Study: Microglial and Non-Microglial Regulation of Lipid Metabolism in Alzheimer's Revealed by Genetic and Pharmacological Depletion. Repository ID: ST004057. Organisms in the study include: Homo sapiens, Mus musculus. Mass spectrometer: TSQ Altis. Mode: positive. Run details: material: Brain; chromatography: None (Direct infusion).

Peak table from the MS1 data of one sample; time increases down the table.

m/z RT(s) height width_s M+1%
663.4 355 2.9e5 42 -
630.0 355 2.6e5 24 -
911.3 355 2.5e5 14 -
995.7 355 2.5e5 35 -
986.2 355 2.3e5 20 -
660.8 355 2.3e5 8 -
923.0 355 2.2e5 18 -
853.8 355 2.0e5 4 -
857.0 356 2.9e5 13 -
912.7 356 2.9e5 15 -
713.7 356 2.6e5 10 -
613.9 356 2.5e5 45 -
675.8 356 2.4e5 18 -
971.1 356 1.8e5 18 -
745.0 356 2.7e5 17 -
976.6 356 2.6e5 15 -
975.6 356 2.6e5 18 -
846.0 356 2.0e5 7 -
825.8 357 2.9e5 23 -
684.9 357 2.8e5 10 -
983.5 357 2.7e5 57 -
953.9 357 2.7e5 14 -
899.9 357 2.5e5 24 -
972.4 357 2.3e5 14 -
969.6 357 2.2e5 7 -
992.2 357 2.2e5 30 -
829.8 357 2.1e5 7 74
699.7 357 1.9e5 11 -
965.0 357 1.8e5 14 -
674.1 358 2.8e5 33 -
864.2 358 2.8e5 3 -
603.7 358 2.6e5 22 -
611.1 358 2.6e5 30 -
628.0 358 2.2e5 15 -
944.0 358 2.0e5 11 -
897.5 359 2.7e5 22 -
672.7 359 2.6e5 45 -
935.6 359 2.4e5 15 -
993.3 359 2.3e5 12 -
987.5 359 2.3e5 30 -
915.9 359 2.2e5 14 -
949.6 359 2.2e5 22 -
980.9 359 2.2e5 6 -
633.3 360 3.0e5 56 -
635.3 360 3.0e5 14 -
870.1 360 2.7e5 5 -
942.3 360 2.6e5 22 -
620.0 360 2.9e5 17 -
732.7 360 2.9e5 28 -
880.8 360 2.6e5 16 -
956.7 360 2.6e5 22 -
877.0 360 2.5e5 10 -
895.9 360 2.5e5 6 -
970.0 360 2.5e5 8 -
952.1 360 2.2e5 5 -
940.9 360 2.2e5 9 -
646.2 360 2.0e5 14 -
957.5 361 2.6e5 22 -
660.4 361 2.6e5 7 -
950.1 361 2.1e5 8 -
961.2 361 2.0e5 14 -
887.0 362 2.5e5 10 67
628.5 362 2.4e5 33 -
953.2 362 2.2e5 18 -
911.6 363 3.0e5 15 -
906.5 363 3.0e5 40 -
859.9 363 2.7e5 15 -
932.7 363 2.6e5 26 -
801.8 363 2.3e5 7 -
966.8 363 2.3e5 8 -
893.5 364 2.9e5 44 -
938.6 364 2.8e5 8 -
974.4 364 2.5e5 22 -
659.1 364 2.3e5 13 -
665.3 364 2.1e5 6 -
927.2 364 2.0e5 6 -
832.2 364 3.0e5 15 -
641.9 364 2.9e5 18 -
689.4 364 2.9e5 21 -
645.7 364 2.8e5 16 -
935.3 364 2.8e5 40 -
728.0 364 2.5e5 15 -
996.2 364 2.4e5 10 -
922.8 364 2.0e5 10 -
966.0 364 1.8e5 14 -
624.7 365 2.9e5 13 -
686.4 365 2.7e5 15 -
858.1 365 2.7e5 16 -
667.1 365 2.5e5 18 -
904.6 365 2.4e5 45 -
964.4 365 2.4e5 18 -
969.0 365 2.2e5 17 -
885.9 365 1.7e5 10 -
751.9 366 2.6e5 5 -
718.5 366 2.6e5 4 -
863.8 366 2.3e5 6 -
703.5 366 2.3e5 15 -
883.0 366 1.8e5 9 -
706.9 367 3.0e5 14 -
626.3 367 2.8e5 90 -
